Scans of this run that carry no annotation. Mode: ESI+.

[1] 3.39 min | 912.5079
# Product m/z  I
524.2643  1
535.3207  1
595.3845  2
596.3882  1
637.3523  1
912.5074  100

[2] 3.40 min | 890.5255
# Product m/z  I
86.0651  16
134.0718  11
248.1505  16
276.1469  25
290.1203  12
326.2343  16
343.1930  9
389.2367  100
390.2399  25
487.3236  12
502.3247  51
503.3279  17
762.4816  39
763.4842  19

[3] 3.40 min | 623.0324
# Product m/z  I
331.9445  11
393.9655  17
408.1504  21
413.9713  11
415.9677  12
455.9831  16
475.9901  17
477.9855  31
540.0045  80
541.0071  10
558.0162  26
620.2789  15
621.2820  8
623.0317  100

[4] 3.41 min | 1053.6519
# Product m/z  I
294.1680  1
326.1995  1
514.2864  1
535.3270  2
536.3233  1
537.3279  1
546.3248  1
565.2766  1
1051.6333  7
1053.6514  100

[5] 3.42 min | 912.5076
# Product m/z  I
535.3216  1
595.3835  1
596.3887  1
637.3505  1
912.5077  100

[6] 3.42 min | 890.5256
# Product m/z  I
86.0653  18
134.0717  13
248.1500  17
276.1469  29
290.1213  15
326.2347  18
343.1925  13
389.2367  100
390.2399  25
487.3239  11
502.3246  58
503.3272  20
762.4827  38
763.4858  20

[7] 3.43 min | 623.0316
# Product m/z  I
331.9445  10
393.9635  19
408.1501  17
413.9713  12
415.9674  12
455.9833  18
475.9895  19
477.9864  32
540.0040  90
541.0067  9
558.0151  27
620.2792  14
621.2817  7
623.0322  100

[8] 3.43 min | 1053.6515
# Product m/z  I
326.1986  1
401.2610  1
535.3239  2
536.3267  1
537.3348  1
546.3236  1
639.3953  1
987.5759  1
1051.6381  8
1053.6516  100

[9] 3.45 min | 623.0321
# Product m/z  I
331.9438  9
351.9521  7
393.9645  17
408.1510  15
413.9709  12
415.9668  12
455.9835  16
475.9896  17
477.9858  30
540.0040  80
541.0073  9
558.0146  27
620.2811  13
623.0316  100

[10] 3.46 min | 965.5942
# Product m/z  I
182.1341  5
210.1315  59
211.1341  8
222.1314  5
224.1485  11
323.2229  100
324.2242  26
335.2227  7
337.2399  19
437.3070  6
533.3651  8
961.5962  11
962.6005  15
963.5986  7

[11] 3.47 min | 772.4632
# Product m/z  I
308.1749  9
322.1920  10
338.2351  14
507.3420  28
508.3459  11
567.3635  26
592.3959  56
593.3995  17
652.4183  87
653.4224  41
712.4412  90
713.4443  39
714.4490  10
772.4619  100

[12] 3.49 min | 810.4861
# Product m/z  I
100.0830  22
128.0814  27
156.0797  100
182.0970  22
213.1424  26
248.1502  9
403.2522  32
404.2563  9
469.2488  8
554.3026  10
598.3327  9
683.3844  10
725.4319  11
810.4860  80

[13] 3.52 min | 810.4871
# Product m/z  I
100.0825  19
128.0815  31
156.0795  100
182.0981  23
213.1429  25
248.1503  9
292.1626  9
403.2541  28
404.2578  10
554.3051  13
598.3333  11
683.3849  9
725.4344  9
810.4860  91

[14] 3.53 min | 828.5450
# Product m/z  I
194.1350  6
196.1149  8
222.1327  100
223.1359  15
335.2239  71
336.2272  16
448.3128  28
449.3155  8
561.3996  18
562.4019  7
674.4857  12
675.4905  5

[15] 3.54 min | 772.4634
# Product m/z  I
308.1758  9
322.1903  8
507.3421  29
508.3438  7
567.3659  19
592.3958  53
593.3975  19
652.4200  89
653.4225  38
654.4281  10
712.4397  79
713.4460  42
714.4474  9
772.4637  100

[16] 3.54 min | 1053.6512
# Product m/z  I
326.1985  1
502.3534  1
530.2859  1
535.3247  3
536.3267  1
537.3378  1
538.3285  1
540.3265  1
544.3042  1
549.2769  1
850.5265  1
938.5882  1
1051.6351  8
1053.6521  100

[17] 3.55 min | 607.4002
# Product m/z  I
114.0642  42
142.0623  100
143.0660  7
196.1160  15
227.1591  11
255.1564  55
256.1583  7
340.2501  37
341.2537  9
453.3386  37
454.3387  10

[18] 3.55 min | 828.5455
# Product m/z  I
194.1354  6
196.1149  8
222.1328  100
223.1362  14
335.2240  72
336.2272  16
448.3127  29
449.3161  8
561.4000  19
562.4026  7
674.4866  12
675.4893  6

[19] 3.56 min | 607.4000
# Product m/z  I
114.0641  39
142.0625  100
143.0659  7
196.1149  17
227.1593  10
255.1572  53
256.1599  8
340.2502  35
341.2542  9
453.3387  35
454.3423  11

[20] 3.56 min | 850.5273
# Product m/z  I
850.5275  100

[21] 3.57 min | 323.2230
# Product m/z  I
79.0223  5
105.0412  5
107.0573  10
117.0430  5
129.0464  5
138.0146  5
164.0323  10
182.0479  13
182.1345  61
183.1367  9
210.1322  100
211.1348  12
235.0727  4
286.1493  5

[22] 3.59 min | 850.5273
# Product m/z  I
433.7437  1
434.2446  1
850.5272  100

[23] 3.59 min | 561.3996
# Product m/z  I
194.1358  10
196.1147  13
222.1326  100
223.1360  15
335.2238  33
336.2266  7
448.3118  6

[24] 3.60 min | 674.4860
# Product m/z  I
194.1354  7
196.1151  12
222.1326  100
223.1359  15
335.2236  53
336.2264  13
448.3120  17
449.3156  5
674.4841  4

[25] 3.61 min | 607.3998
# Product m/z  I
114.0641  43
142.0624  100
143.0658  8
196.1148  16
227.1593  10
255.1564  55
256.1595  7
340.2501  33
341.2535  7
453.3385  32
454.3418  9

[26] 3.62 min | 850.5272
# Product m/z  I
222.1334  1
433.7426  1
434.2449  1
850.5267  100

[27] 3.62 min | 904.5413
# Product m/z  I
100.0829  24
134.0716  5
248.1502  12
276.1469  11
290.1205  6
340.2505  8
343.1927  4
403.2528  100
404.2562  28
501.3403  9
516.3402  6
776.4977  16
777.5015  8

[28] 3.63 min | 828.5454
# Product m/z  I
194.1355  6
196.1149  9
222.1327  100
223.1361  15
335.2239  75
336.2271  16
448.3127  30
449.3157  8
561.3998  20
562.4028  7
674.4863  13
675.4888  6

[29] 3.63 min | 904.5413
# Product m/z  I
100.0829  23
134.0717  5
248.1503  11
276.1471  10
290.1203  6
340.2506  8
343.1925  4
403.2529  100
404.2562  26
405.2592  4
501.3407  10
516.3407  6
776.4980  16
777.5016  9

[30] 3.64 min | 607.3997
# Product m/z  I
114.0640  43
142.0625  100
143.0659  7
196.1152  16
227.1591  11
255.1562  54
256.1595  7
340.2504  33
341.2537  7
453.3386  34
454.3419  10

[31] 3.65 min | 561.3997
# Product m/z  I
194.1356  11
196.1151  13
222.1326  100
223.1361  15
335.2240  32
336.2274  7
448.3132  6

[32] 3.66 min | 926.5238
# Product m/z  I
471.7416  1
609.4005  1
651.3649  1
926.5231  100

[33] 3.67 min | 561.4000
# Product m/z  I
194.1361  10
196.1153  10
222.1325  100
223.1361  15
335.2239  32
336.2282  7
448.3138  5
530.3776  5

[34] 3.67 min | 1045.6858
# Product m/z  I
142.0627  11
144.0421  10
181.0770  7
213.1064  27
294.1699  40
295.1734  7
326.1979  100
327.2014  19
439.2867  6
720.4812  8
817.5342  13
1013.6611  12
1014.6613  7
1045.6858  39

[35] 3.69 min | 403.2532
# Product m/z  I
100.0829  36
120.0544  100
121.0589  7
248.1500  22

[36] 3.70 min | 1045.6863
# Product m/z  I
142.0625  11
144.0423  10
196.1148  8
213.1066  26
294.1700  36
326.1979  100
327.2011  18
439.2872  8
720.4819  9
817.5351  12
818.5377  7
1013.6588  15
1014.6624  10
1045.6855  56

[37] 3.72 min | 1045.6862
# Product m/z  I
142.0623  11
144.0421  12
196.1151  9
211.1270  7
213.1067  26
294.1701  37
326.1980  100
327.2013  18
439.2878  7
720.4814  7
817.5344  12
1013.6588  15
1014.6624  9
1045.6847  55

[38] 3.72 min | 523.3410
# Product m/z  I
114.0645  13
116.0437  64
137.0354  16
142.0626  28
144.0419  16
193.1037  100
194.1073  13
197.1105  12
225.1073  12
294.1693  11
304.1903  12
306.1957  12
492.3295  56
493.3320  17

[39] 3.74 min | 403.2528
# Product m/z  I
100.0826  36
120.0544  100
121.0572  9
216.1216  5
248.1497  19

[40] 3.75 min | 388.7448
# Product m/z  I
86.0655  24
100.0828  53
114.0648  9
120.0541  100
134.0718  73
142.0626  13
149.0009  9
172.1028  8
213.1780  10
216.1221  16
248.1491  22
275.1610  10
343.1951  11
371.2256  13

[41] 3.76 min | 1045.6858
# Product m/z  I
142.0623  13
144.0420  13
196.1151  8
211.1269  8
213.1065  27
294.1699  34
326.1977  100
327.2010  18
340.2141  7
439.2867  8
817.5351  13
1013.6577  16
1014.6616  9
1045.6855  66

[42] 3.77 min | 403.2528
# Product m/z  I
100.0827  39
120.0542  100
121.0575  13
216.1216  6
248.1502  19

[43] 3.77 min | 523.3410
# Product m/z  I
114.0640  12
116.0435  71
137.0352  17
142.0624  28
144.0420  18
193.1035  100
194.1066  14
197.1102  15
225.1067  12
294.1691  11
304.1901  16
402.2560  10
492.3287  53
493.3322  19

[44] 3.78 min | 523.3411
# Product m/z  I
114.0641  15
116.0436  67
137.0353  21
142.0625  28
144.0419  18
193.1034  100
194.1069  14
197.1104  11
211.1174  9
225.1075  11
294.1694  12
304.1909  13
492.3287  48
493.3323  17

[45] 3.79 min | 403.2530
# Product m/z  I
100.0823  35
120.0544  100
121.0582  8
248.1501  24

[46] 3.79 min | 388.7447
# Product m/z  I
86.0647  17
100.0829  43
114.0636  11
120.0540  100
121.0578  9
134.0706  70
135.0758  9
149.0004  21
213.1790  9
216.1195  15
248.1500  20
343.1974  8
343.2366  8
371.2252  12

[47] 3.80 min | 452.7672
# Product m/z  I
86.0651  16
100.0829  49
120.0543  88
121.0578  9
134.0719  100
135.0753  10
185.1451  12
213.1429  14
213.1794  14
248.1502  45
276.1465  11
343.1926  13
374.2361  23
403.2520  25

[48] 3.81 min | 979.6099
# Product m/z  I
224.1484  57
225.1516  8
324.2183  6
337.2394  100
338.2424  21
437.3069  5
547.3835  6

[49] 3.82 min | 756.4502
# Product m/z  I
98.0309  4
126.0290  19
142.0624  7
196.1152  11
211.1268  43
212.1300  6
274.1309  7
324.2185  100
325.2213  19
437.3073  66
438.3106  19
470.2490  5
628.4072  15
629.4106  5

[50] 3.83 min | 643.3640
# Product m/z  I
114.0641  52
142.0625  100
143.0659  7
154.1369  6
192.0829  12
195.1317  7
196.1150  11
211.1272  20
220.0803  14
255.1555  18
324.2178  55
325.2212  13
402.2315  11
515.3179  18

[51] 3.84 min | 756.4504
# Product m/z  I
98.0306  5
126.0292  19
142.0624  7
195.1303  5
196.1149  10
211.1269  40
212.1306  5
274.1310  7
324.2184  100
325.2217  21
437.3066  63
438.3099  18
628.4068  13
629.4115  5

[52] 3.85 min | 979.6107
# Product m/z  I
224.1483  57
225.1517  8
324.2186  5
337.2395  100
338.2426  22
437.3070  5
547.3833  6

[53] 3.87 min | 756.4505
# Product m/z  I
98.0301  5
126.0293  16
142.0628  8
195.1302  5
196.1153  10
211.1270  38
212.1301  6
274.1310  6
324.2187  100
325.2219  19
437.3068  68
438.3100  18
628.4072  14
629.4095  6

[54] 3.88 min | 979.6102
# Product m/z  I
224.1485  57
225.1518  8
324.2185  6
337.2395  100
338.2428  22
437.3074  5
547.3842  6

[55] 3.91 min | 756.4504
# Product m/z  I
98.0300  9
126.0284  13
142.0631  11
193.1122  6
196.1156  12
211.1264  47
212.1319  6
274.1307  10
324.2179  100
325.2242  27
437.3061  64
438.3077  21
628.4063  18
629.4052  5

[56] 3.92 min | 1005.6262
# Product m/z  I
224.1486  48
225.1521  7
337.2396  100
338.2429  22
437.3072  4
547.3839  7

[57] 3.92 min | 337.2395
# Product m/z  I
111.0888  4
117.0428  9
121.0750  11
131.0600  6
139.0873  26
175.0987  8
196.1511  18
224.1482  100
225.1519  13
296.1936  13

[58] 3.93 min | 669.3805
# Product m/z  I
114.0639  40
142.0624  100
192.0836  14
195.1305  9
196.1150  19
211.1275  28
220.0805  27
255.1569  24
305.1755  8
324.2181  82
325.2216  18
402.2325  22
515.3204  39
516.3244  14

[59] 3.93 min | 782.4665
# Product m/z  I
126.0291  13
142.0625  10
195.1302  4
196.1149  12
211.1271  34
274.1304  9
324.2186  100
325.2218  20
437.3073  83
438.3108  22
628.4077  25
629.4116  11

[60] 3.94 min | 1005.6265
# Product m/z  I
224.1484  50
225.1515  7
337.2395  100
338.2425  21
437.3069  4
547.3836  6

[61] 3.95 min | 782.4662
# Product m/z  I
126.0286  14
142.0625  8
196.1149  11
211.1270  35
212.1304  5
274.1315  10
324.2182  100
325.2213  20
437.3072  84
438.3101  22
628.4075  24
629.4086  11

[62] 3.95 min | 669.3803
# Product m/z  I
114.0639  38
142.0625  100
143.0658  8
192.0837  18
195.1313  8
196.1152  16
211.1277  28
220.0803  29
255.1565  24
324.2183  82
325.2220  18
402.2327  21
515.3196  41
516.3225  12

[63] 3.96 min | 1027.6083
# Product m/z  I
142.0628  1
411.2530  1
502.3835  1
514.3839  3
515.3862  1
550.3615  2
551.3641  1
552.3588  1
1025.6554  1
1027.6075  100

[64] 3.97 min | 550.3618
# Product m/z  I
428.3084  37
429.3121  11
514.3843  100
515.3876  32
516.3904  5

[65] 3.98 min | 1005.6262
# Product m/z  I
224.1484  44
225.1520  7
337.2396  100
338.2428  21
437.3073  4
547.3837  7
660.4701  4

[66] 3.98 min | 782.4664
# Product m/z  I
126.0295  13
142.0627  8
196.1147  12
211.1269  32
274.1319  9
324.2187  100
325.2220  20
437.3074  83
438.3101  23
628.4077  27
629.4088  11

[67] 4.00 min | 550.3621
# Product m/z  I
428.3088  37
429.3124  10
514.3843  100
515.3877  32
516.3898  6

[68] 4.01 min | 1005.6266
# Product m/z  I
224.1485  50
225.1516  7
337.2395  100
338.2425  22
437.3064  4
547.3847  6

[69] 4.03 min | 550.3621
# Product m/z  I
428.3087  41
429.3125  11
514.3845  100
515.3879  33
516.3907  6

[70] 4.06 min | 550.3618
# Product m/z  I
193.1041  9
398.7245  24
399.2254  12
428.3090  41
429.3124  12
491.7885  7
514.3846  100
515.3878  32
516.3917  6

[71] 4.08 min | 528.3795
# Product m/z  I
114.0642  16
116.0437  54
137.0355  24
142.0626  21
144.0421  11
161.0745  8
165.1061  7
193.1038  100
194.1071  13
211.1168  10
225.1074  13
320.2123  11
506.3453  40
507.3489  11

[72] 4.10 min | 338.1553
# Product m/z  I
79.0218  11
91.0237  12
93.0396  16
105.0415  12
107.0573  14
131.0602  7
145.0778  5
264.0491  100
265.0515  14
266.0459  9
276.0497  79
277.0526  13
278.0472  7
293.0773  23

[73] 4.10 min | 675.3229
# Product m/z  I
264.0493  6
276.0499  100
277.0529  17
278.0467  9
293.0774  10
441.1730  69
442.1758  21
443.1715  8
510.2042  5
675.3232  49

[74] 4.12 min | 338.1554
# Product m/z  I
79.0218  12
91.0237  14
93.0397  16
105.0415  12
107.0574  14
131.0603  7
145.0776  5
264.0491  100
265.0522  15
266.0461  9
276.0499  77
277.0527  12
278.0468  7
293.0775  22

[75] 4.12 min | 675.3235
# Product m/z  I
264.0490  6
276.0498  100
277.0528  17
278.0468  9
293.0775  10
441.1728  66
442.1763  19
443.1715  7
510.2034  5
675.3225  43

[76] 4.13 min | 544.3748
# Product m/z  I
109.0369  28
119.0590  8
135.0557  9
153.1047  13
170.1332  18
261.2079  12
297.1869  100
298.1907  22
299.1845  31
323.2037  9
456.3796  7
492.3575  28
493.3609  10
494.3552  11

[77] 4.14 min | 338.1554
# Product m/z  I
79.0218  11
91.0239  11
93.0397  15
105.0414  12
107.0572  14
131.0603  7
145.0780  4
264.0492  100
265.0514  14
266.0457  9
276.0498  80
277.0526  12
278.0469  8
293.0774  22

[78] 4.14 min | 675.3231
# Product m/z  I
264.0491  6
276.0499  100
277.0525  17
278.0469  9
293.0776  10
441.1729  69
442.1759  20
443.1711  8
510.2049  5
675.3226  44

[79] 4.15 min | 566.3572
# Product m/z  I
260.1122  22
291.1691  4
346.1902  100
347.1936  21
444.3044  6
498.3531  7
512.3689  6
530.3796  20
531.3826  6

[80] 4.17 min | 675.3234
# Product m/z  I
264.0495  6
276.0500  100
277.0530  16
278.0468  9
293.0776  9
441.1730  64
442.1756  20
443.1722  8
675.3230  41

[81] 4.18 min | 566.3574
# Product m/z  I
205.0900  4
260.1125  22
291.1690  35
292.1725  6
346.1903  100
347.1938  21
426.2934  4
444.3044  7
498.3527  7
512.3683  6
530.3793  20
531.3829  7

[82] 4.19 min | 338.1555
# Product m/z  I
79.0219  12
91.0239  11
93.0400  15
105.0415  11
107.0575  14
131.0603  6
149.0732  4
264.0492  100
265.0519  15
266.0447  8
276.0499  76
277.0531  14
278.0460  7
293.0768  19

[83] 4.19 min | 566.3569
# Product m/z  I
162.0674  4
205.0897  9
206.0966  4
220.1144  5
260.1125  23
291.1689  59
292.1726  10
346.1904  100
347.1938  21
444.3043  6
498.3528  7
512.3693  6
530.3792  22
531.3824  7

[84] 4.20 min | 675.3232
# Product m/z  I
264.0500  7
276.0497  100
277.0526  15
278.0468  9
293.0775  10
441.1731  61
442.1752  16
443.1722  7
672.3228  5
675.3219  38

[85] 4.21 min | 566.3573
# Product m/z  I
162.0674  7
205.0897  15
206.0968  8
208.1136  5
220.1147  9
260.1123  7
291.1689  100
292.1722  17
346.1904  33
347.1934  6
530.3792  17
531.3818  5

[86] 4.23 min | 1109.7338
# Product m/z  I
291.1693  89
292.1732  13
346.1910  7
530.3798  56
531.3829  18
566.3568  100
567.3600  31
568.3560  34
569.3579  9

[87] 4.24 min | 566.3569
# Product m/z  I
162.0674  9
205.0896  16
206.0965  9
208.1135  5
220.1144  10
291.1689  100
292.1724  15
346.1905  7
528.3640  6
530.3793  12

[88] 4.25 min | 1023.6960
# Product m/z  I
291.1689  100
292.1726  16
444.3401  28
445.3437  8
480.3172  12
530.3798  58
531.3830  18
566.3571  96
567.3602  32
568.3560  31
569.3582  8

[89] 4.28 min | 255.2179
# Product m/z  I
69.0365  50
79.0219  56
81.0377  60
83.0538  93
93.0394  100
95.0559  85
97.0355  67
97.0718  75
107.0576  96
109.0735  48
121.0748  73
135.0926  96
149.1098  65
163.1247  43

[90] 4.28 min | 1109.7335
# Product m/z  I
291.1690  100
292.1725  16
530.3796  56
531.3830  18
566.3568  94
567.3597  29
568.3557  31
569.3585  8

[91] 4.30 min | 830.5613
# Product m/z  I
196.1151  8
196.1513  5
224.1485  100
225.1517  15
337.2395  72
338.2427  16
450.3283  29
451.3311  9
563.4154  20
564.4183  7
676.5016  13
677.5042  6

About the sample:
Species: Moorena bouillonii
Instrument: impact HD
Latitude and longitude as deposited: 13.44 N, 144.64 E
Shrimp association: nonshrimp
Setting: Guam
Extract: dichloromethane-methanol (2:1)
Material: cyanobacterial biomass
Project: Moorena bouillonii extracts
Keywords: Cyanobacterium, Moorena bouillonii
Accession: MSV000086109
